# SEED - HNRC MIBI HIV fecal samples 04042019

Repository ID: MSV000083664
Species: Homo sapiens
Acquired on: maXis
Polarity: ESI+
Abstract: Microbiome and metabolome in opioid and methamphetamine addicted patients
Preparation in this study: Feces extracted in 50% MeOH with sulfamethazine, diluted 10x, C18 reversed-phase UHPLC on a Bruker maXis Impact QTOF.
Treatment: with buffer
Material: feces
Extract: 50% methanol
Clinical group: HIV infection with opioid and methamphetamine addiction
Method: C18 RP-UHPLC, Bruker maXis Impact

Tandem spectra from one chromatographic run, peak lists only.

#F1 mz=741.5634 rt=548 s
164.9195 [8] | 254.2104 [94] | 255.2134 [20] |
277.2152 [3] | 298.2379 [18] | 342.2635 [4] |
386.2817 [3] | 404.2986 [3] | 430.2470 [7] |
475.3049 [3] | 493.3109 [3] | 542.3682 [27] |
543.3710 [10] | 612.4060 [5] | 724.5314 [31] |
725.5338 [15] | 726.5452 [4] | 739.4736 [100]

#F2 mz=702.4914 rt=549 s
449.2907 [1] | 702.4913 [100]

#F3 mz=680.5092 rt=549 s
142.9379 [4] | 233.1930 [3] | 254.2110 [100] |
255.2144 [16] | 277.2176 [5] | 298.2357 [19] |
299.2376 [5] | 315.1800 [2] | 342.2680 [3] |
386.2156 [7] | 387.2267 [4] | 498.3426 [41] |
499.3462 [10] | 538.5225 [5] | 568.3740 [2] |
569.3793 [2] | 677.3817 [2] | 680.5096 [8]

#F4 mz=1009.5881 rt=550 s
233.1910 [2] | 234.1944 [1] | 255.1539 [1] |
277.2111 [1] | 278.2199 [1] | 493.3080 [1] |
625.3951 [1] | 703.4977 [1] | 1005.6334 [1] |
1006.6329 [2] | 1009.5880 [100]

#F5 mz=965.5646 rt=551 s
233.1903 [1] | 277.2122 [1] | 278.2149 [1] |
405.2594 [1] | 449.2924 [1] | 493.3094 [1] |
494.3235 [1] | 537.3384 [1] | 877.5098 [1] |
961.6011 [1] | 965.5616 [100]

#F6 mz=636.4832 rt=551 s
73.0289 [4] | 183.1748 [2] | 233.1860 [6] |
242.8464 [4] | 254.2106 [100] | 255.2139 [10] |
271.1529 [3] | 277.2212 [4] | 298.2369 [18] |
342.1914 [12] | 343.1937 [4] | 454.3163 [39] |
455.3161 [19] | 456.3237 [4] | 524.3584 [4] |
633.1526 [3] | 633.4655 [2] | 636.4835 [3]

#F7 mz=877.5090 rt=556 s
233.1880 [3] | 449.2876 [6] | 813.5488 [5] |
875.5449 [2] | 877.5085 [100]

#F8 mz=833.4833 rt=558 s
80.9483 [4] | 233.1926 [4] | 342.7800 [2] |
361.2294 [4] | 405.2634 [3] | 406.2686 [3] |
427.3122 [3] | 449.2903 [6] | 745.4265 [2] |
830.5323 [3] | 833.4831 [100]

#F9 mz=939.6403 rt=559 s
227.1975 [5] | 228.2017 [2] | 277.2165 [1] |
381.8587 [1] | 769.5520 [2] | 936.6879 [1] |
937.6294 [1] | 939.6387 [100]

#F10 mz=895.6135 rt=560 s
227.1992 [4] | 228.2031 [2] | 895.6118 [100]

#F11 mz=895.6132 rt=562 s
227.2000 [3] | 228.2054 [2] | 893.6730 [1] |
895.6116 [100]

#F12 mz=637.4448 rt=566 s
601.4207 [2] | 603.4289 [2] | 634.4266 [2] |
634.4727 [2] | 635.1385 [4] | 637.4437 [100]
